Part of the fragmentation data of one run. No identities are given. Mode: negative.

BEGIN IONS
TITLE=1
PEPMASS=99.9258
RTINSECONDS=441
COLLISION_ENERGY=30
51.9010 2
81.2347 2
99.9258 100
END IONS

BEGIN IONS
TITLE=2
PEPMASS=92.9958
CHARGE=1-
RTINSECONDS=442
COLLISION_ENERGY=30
65.0145 33
92.9958 100
END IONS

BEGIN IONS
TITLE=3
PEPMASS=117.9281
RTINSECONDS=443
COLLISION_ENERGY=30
72.0091 35
74.0248 100
100.9256 2
117.9278 5
END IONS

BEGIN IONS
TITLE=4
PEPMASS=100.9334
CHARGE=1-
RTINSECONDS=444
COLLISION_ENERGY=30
60.6808 3
100.9332 100
END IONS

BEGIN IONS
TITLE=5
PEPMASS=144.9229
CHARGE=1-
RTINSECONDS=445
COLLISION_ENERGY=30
52.2036 50
94.0645 48
98.7464 48
104.9953 100
138.0041 50
END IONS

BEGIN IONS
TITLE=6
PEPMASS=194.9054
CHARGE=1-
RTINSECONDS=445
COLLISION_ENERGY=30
50.9644 3
68.8885 3
130.9913 19
166.9928 4
176.8951 29
181.0162 3
184.8410 3
194.9054 100
END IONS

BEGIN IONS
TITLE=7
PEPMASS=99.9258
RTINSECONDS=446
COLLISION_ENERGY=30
83.4801 2
99.9257 100
END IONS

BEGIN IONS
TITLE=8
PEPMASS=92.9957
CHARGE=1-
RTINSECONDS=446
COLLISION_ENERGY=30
57.0282 7
65.0144 34
65.9982 9
92.9956 100
END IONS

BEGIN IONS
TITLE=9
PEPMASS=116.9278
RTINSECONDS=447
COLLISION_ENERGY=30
73.0295 1
99.9259 25
116.9279 100
END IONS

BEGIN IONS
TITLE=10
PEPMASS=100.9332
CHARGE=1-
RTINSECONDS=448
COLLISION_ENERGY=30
55.2466 3
59.2412 3
64.7800 2
67.8319 2
100.9332 100
END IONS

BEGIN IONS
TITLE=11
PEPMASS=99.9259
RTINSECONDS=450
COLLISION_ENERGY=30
54.7690 3
60.4650 3
66.0088 3
92.4107 3
99.9259 100
END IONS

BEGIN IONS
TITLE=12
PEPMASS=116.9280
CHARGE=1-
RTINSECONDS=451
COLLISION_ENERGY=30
99.9258 29
116.9278 100
END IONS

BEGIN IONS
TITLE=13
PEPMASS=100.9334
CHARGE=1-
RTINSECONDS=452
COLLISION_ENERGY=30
58.8537 2
100.9334 100
END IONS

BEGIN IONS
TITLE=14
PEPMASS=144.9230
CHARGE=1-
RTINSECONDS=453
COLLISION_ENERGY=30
55.0386 36
55.3307 28
70.6858 28
78.4311 36
115.9201 100
126.9143 35
END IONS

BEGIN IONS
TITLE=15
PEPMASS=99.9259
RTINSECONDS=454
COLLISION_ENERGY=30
80.0922 3
99.9258 100
END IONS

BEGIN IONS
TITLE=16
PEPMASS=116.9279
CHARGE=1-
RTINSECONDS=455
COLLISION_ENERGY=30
99.9259 25
116.9279 100
END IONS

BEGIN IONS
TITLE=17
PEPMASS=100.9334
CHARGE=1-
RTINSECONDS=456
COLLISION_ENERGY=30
52.7147 2
53.1392 2
63.7316 2
67.5133 2
68.4030 2
70.3848 2
90.7695 2
100.9333 100
END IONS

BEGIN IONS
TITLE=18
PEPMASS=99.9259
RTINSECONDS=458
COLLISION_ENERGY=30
60.1693 2
81.3229 2
96.2672 3
99.9259 100
END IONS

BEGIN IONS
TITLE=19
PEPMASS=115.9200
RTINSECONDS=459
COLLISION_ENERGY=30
65.0145 23
89.0145 31
99.9259 100
115.9203 20
END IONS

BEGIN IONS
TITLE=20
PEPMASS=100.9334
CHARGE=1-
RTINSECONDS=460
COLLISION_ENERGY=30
52.3393 2
72.4961 2
73.4776 2
90.9293 2
95.3602 2
100.9333 100
END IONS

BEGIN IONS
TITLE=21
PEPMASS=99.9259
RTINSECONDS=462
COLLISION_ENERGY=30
62.7544 3
63.5498 3
65.1150 3
67.1194 3
73.1783 2
99.9259 100
END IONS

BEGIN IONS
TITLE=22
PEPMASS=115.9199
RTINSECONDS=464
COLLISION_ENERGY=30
65.0142 16
69.9456 11
71.9545 12
89.0144 34
99.9259 100
115.9201 15
END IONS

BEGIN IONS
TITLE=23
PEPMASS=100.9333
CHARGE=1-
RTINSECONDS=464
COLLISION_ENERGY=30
53.7997 2
64.5936 2
83.0670 2
100.9334 100
END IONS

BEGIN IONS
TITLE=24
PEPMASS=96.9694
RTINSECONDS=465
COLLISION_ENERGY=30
78.9589 100
96.9697 10
END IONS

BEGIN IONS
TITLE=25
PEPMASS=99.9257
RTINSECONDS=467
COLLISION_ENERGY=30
62.5167 5
72.9190 5
99.9259 100
END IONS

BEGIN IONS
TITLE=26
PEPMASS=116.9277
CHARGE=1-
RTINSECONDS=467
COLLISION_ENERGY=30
68.0702 1
99.9257 25
116.9278 100
END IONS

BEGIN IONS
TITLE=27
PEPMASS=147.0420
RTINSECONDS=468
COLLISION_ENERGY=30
55.0346 1
68.9958 2
85.0299 1
89.0226 1
102.0557 29
102.9485 1
103.0591 100
104.0601 2
129.0380 52
130.0394 1
END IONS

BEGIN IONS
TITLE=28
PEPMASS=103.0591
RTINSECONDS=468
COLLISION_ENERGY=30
74.0250 100
103.0592 94
END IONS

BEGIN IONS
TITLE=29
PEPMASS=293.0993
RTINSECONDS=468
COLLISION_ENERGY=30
64.0477 65
76.8860 67
90.8917 79
108.0025 68
146.0451 91
272.9991 100
END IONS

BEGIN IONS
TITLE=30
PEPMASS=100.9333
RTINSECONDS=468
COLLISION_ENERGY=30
50.1381 4
51.5798 4
52.3788 4
55.1293 4
68.7770 4
72.3675 4
75.6366 4
100.9333 100
END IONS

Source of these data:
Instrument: Thermo Q Exactive HF hybrid Orbitrap
Sample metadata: run type: pooled QC; chromatography: HILIC; XBridge BEH Amide (100 x 2.1mm,2.5um); material: HEK cells
Data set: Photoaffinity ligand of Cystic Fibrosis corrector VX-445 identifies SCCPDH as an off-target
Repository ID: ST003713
